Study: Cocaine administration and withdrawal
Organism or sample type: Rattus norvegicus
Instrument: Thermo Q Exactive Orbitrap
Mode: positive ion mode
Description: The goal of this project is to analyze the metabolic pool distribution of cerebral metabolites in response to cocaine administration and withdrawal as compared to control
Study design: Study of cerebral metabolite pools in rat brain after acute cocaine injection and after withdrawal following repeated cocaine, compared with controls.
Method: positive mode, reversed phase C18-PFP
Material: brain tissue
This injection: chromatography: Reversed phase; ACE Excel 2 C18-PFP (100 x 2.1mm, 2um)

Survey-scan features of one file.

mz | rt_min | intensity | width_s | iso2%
821.9 | 0.63 | 3.7e4 | 3 | -
894.1 | 0.63 | 3.7e4 | 4 | -
653.0 | 0.63 | 3.7e4 | 2 | -
488.0 | 0.63 | 3.6e4 | 8 | -
804.0 | 0.63 | 3.6e4 | 4 | -
621.4 | 0.63 | 3.5e4 | 5 | -
554.8 | 0.63 | 3.4e4 | 3 | -
753.9 | 0.63 | 3.3e4 | 3 | -
625.8 | 0.63 | 3.0e4 | 4 | -
535.3 | 0.63 | 3.0e4 | 3 | -
641.5 | 0.63 | 3.0e4 | 3 | -
266.9 | 0.64 | 9.8e4 | 1 | -
201.1 | 0.64 | 9.2e4 | 2 | -
238.1 | 0.64 | 9.0e4 | 2 | -
555.7 | 0.64 | 7.8e4 | 2 | -
481.8 | 0.64 | 7.1e4 | 1 | -
252.2 | 0.64 | 6.8e4 | 4 | -
895.0 | 0.64 | 5.6e4 | 3 | -
820.5 | 0.64 | 5.6e4 | 2 | -
899.6 | 0.64 | 5.4e4 | 3 | -
985.5 | 0.64 | 5.3e4 | 3 | -
996.6 | 0.64 | 5.2e4 | 2 | -
946.8 | 0.64 | 5.0e4 | 3 | -
918.8 | 0.64 | 4.9e4 | 4 | -
491.9 | 0.64 | 4.7e4 | 2 | -
951.8 | 0.64 | 4.5e4 | 3 | -
862.9 | 0.64 | 4.4e4 | 3 | -
613.8 | 0.64 | 4.4e4 | 3 | -
757.9 | 0.64 | 4.2e4 | 5 | -
778.5 | 0.64 | 4.1e4 | 5 | -
608.2 | 0.64 | 4.1e4 | 3 | -
921.4 | 0.64 | 3.9e4 | 5 | -
795.0 | 0.64 | 3.7e4 | 3 | -
456.0 | 0.64 | 3.5e4 | 1 | -
675.8 | 0.64 | 3.4e4 | 3 | -
670.0 | 0.64 | 3.3e4 | 4 | -
933.5 | 0.64 | 3.2e4 | 3 | -
274.0 | 0.64 | 3.2e4 | 2 | -
498.0 | 0.64 | 3.2e4 | 2 | -
732.0 | 0.64 | 3.0e4 | 1 | -
761.9 | 0.64 | 2.8e4 | 4 | -
215.0 | 0.65 | 1.1e5 | 2 | -
341.0 | 0.65 | 9.1e4 | 2 | -
465.9 | 0.65 | 8.1e4 | 1 | -
523.8 | 0.65 | 7.1e4 | 3 | -
801.1 | 0.65 | 6.3e4 | 2 | -
696.8 | 0.65 | 6.0e4 | 2 | -
937.0 | 0.65 | 5.9e4 | 4 | -
532.8 | 0.65 | 5.2e4 | 3 | -
841.0 | 0.65 | 4.4e4 | 4 | -
898.9 | 0.65 | 3.9e4 | 3 | -
986.9 | 0.65 | 3.6e4 | 4 | -
845.8 | 0.65 | 3.6e4 | 4 | -
601.0 | 0.65 | 3.2e4 | 2 | -
810.9 | 0.65 | 3.2e4 | 4 | -
955.1 | 0.65 | 3.1e4 | 3 | -
304.2 | 0.65 | 3.1e4 | 2 | -
130.2 | 0.65 | 1.2e5 | 2 | -
362.0 | 0.65 | 7.4e4 | 2 | -
431.0 | 0.65 | 6.1e4 | 1 | -
412.8 | 0.65 | 5.4e4 | 4 | -
315.0 | 0.65 | 3.2e4 | 1 | -
108.1 | 0.65 | 3.2e4 | 2 | -
245.1 | 0.65 | 3.0e4 | 6 | -
330.8 | 0.66 | 1.3e5 | 2 | -
270.0 | 0.66 | 8.3e4 | 3 | -
327.2 | 0.66 | 8.2e4 | 3 | -
272.9 | 0.66 | 8.0e4 | 3 | -
362.8 | 0.66 | 5.8e4 | 2 | -
333.1 | 0.66 | 4.0e4 | 4 | -
276.2 | 0.66 | 3.5e4 | 5 | -
207.9 | 0.66 | 1.2e5 | 2 | -
306.9 | 0.66 | 1.1e5 | 2 | -
299.9 | 0.66 | 9.6e4 | 2 | -
306.0 | 0.66 | 4.7e4 | 2 | -
312.9 | 0.66 | 4.1e4 | 3 | -
226.0 | 0.66 | 2.9e4 | 3 | -
333.5 | 0.67 | 1.3e5 | 4 | -
291.2 | 0.67 | 5.6e4 | 1 | -
371.0 | 0.67 | 3.0e4 | 5 | -
333.9 | 0.68 | 1.3e5 | 4 | -
174.2 | 0.68 | 7.2e4 | 3 | -
230.2 | 0.68 | 3.8e4 | 2 | -
332.0 | 0.68 | 1.0e5 | 3 | -
180.3 | 0.68 | 9.4e4 | 4 | -
187.2 | 0.68 | 9.1e4 | 5 | -
378.1 | 0.68 | 7.8e4 | 3 | -
361.0 | 0.68 | 6.8e4 | 5 | -
374.0 | 0.68 | 6.8e4 | 2 | -
356.0 | 0.68 | 6.5e4 | 3 | -
247.2 | 0.68 | 4.4e4 | 8 | -
338.1 | 0.68 | 3.3e4 | 3 | -
181.0 | 0.69 | 1.2e5 | 4 | -
374.9 | 0.69 | 1.0e5 | 2 | -
145.1 | 0.69 | 9.4e4 | 4 | -
458.6 | 0.69 | 8.9e4 | 2 | -
481.8 | 0.69 | 8.0e4 | 2 | -
464.7 | 0.69 | 5.8e4 | 2 | -
343.8 | 0.69 | 5.4e4 | 2 | -
352.8 | 0.69 | 5.0e4 | 3 | -
